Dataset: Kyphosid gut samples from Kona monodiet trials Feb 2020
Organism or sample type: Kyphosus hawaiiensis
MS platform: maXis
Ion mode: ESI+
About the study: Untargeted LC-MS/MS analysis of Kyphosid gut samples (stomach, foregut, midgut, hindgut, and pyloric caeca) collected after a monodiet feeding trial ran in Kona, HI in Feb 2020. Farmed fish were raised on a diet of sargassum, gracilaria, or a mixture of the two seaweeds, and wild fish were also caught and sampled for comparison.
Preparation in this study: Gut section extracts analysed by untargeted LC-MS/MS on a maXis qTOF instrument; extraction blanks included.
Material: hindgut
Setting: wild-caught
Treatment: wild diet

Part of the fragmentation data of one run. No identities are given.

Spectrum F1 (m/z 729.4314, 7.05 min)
- 661.4442 | 100
- 662.4482 | 43
- 663.4567 | 10

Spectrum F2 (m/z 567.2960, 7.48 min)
- 421.2371 | 6
- 422.2423 | 3
- 467.3132 | 4
- 479.2468 | 4
- 483.2440 | 4
- 494.2654 | 6
- 495.2716 | 3
- 537.2482 | 9
- 538.2545 | 4
- 567.2964 | 100

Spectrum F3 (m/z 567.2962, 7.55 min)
- 171.1087 | 4
- 282.2794 | 6
- 300.2877 | 6
- 326.3059 | 5
- 421.2419 | 4
- 465.2345 | 7
- 483.2457 | 9
- 537.2496 | 25
- 538.2518 | 6
- 567.2963 | 100

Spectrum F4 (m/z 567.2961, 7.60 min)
- 282.2787 | 3
- 300.2862 | 3
- 421.2374 | 4
- 467.3162 | 3
- 479.2433 | 4
- 483.2461 | 4
- 494.2687 | 5
- 537.2476 | 6
- 538.2616 | 3
- 567.2969 | 100

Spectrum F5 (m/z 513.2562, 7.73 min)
- 104.0984 | 13
- 184.0703 | 13
- 198.9700 | 98
- 199.9759 | 5
- 216.9826 | 6
- 421.2089 | 100
- 422.2119 | 19
- 423.2159 | 7
- 511.4011 | 5
- 513.2565 | 30

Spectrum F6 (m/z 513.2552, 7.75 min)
- 104.0994 | 8
- 105.1022 | 4
- 123.1087 | 5
- 124.9927 | 6
- 184.0703 | 10
- 198.9709 | 84
- 257.0189 | 5
- 421.2098 | 100
- 422.2101 | 23
- 513.2566 | 33

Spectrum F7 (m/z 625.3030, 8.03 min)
- 477.9882 | 5
- 540.0056 | 12
- 552.2733 | 6
- 565.2805 | 4
- 622.0286 | 100
- 623.0317 | 28
- 625.3027 | 21

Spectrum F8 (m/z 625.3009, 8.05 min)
- 477.9895 | 6
- 540.0070 | 14
- 552.2740 | 6
- 558.0179 | 4
- 622.0291 | 100
- 623.0322 | 24
- 625.3035 | 17

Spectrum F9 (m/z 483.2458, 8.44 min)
- 104.1000 | 9
- 124.9309 | 44
- 142.9432 | 16
- 155.0049 | 10
- 465.2361 | 100
- 466.2427 | 31
- 483.2457 | 49

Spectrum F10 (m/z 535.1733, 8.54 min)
- 123.1118 | 9
- 176.9883 | 6
- 184.8850 | 8
- 223.0602 | 7
- 285.0069 | 9
- 355.0680 | 11
- 455.2172 | 100
- 456.2193 | 20
- 460.4071 | 7
- 509.2901 | 6

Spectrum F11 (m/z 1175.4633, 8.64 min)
- 587.2292 | 100
- 588.2318 | 41
- 589.2437 | 72
- 590.2466 | 26
- 591.2537 | 8

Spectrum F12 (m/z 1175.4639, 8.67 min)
- 587.2290 | 100
- 588.2319 | 39
- 589.2436 | 48
- 590.2463 | 15
- 591.2548 | 6
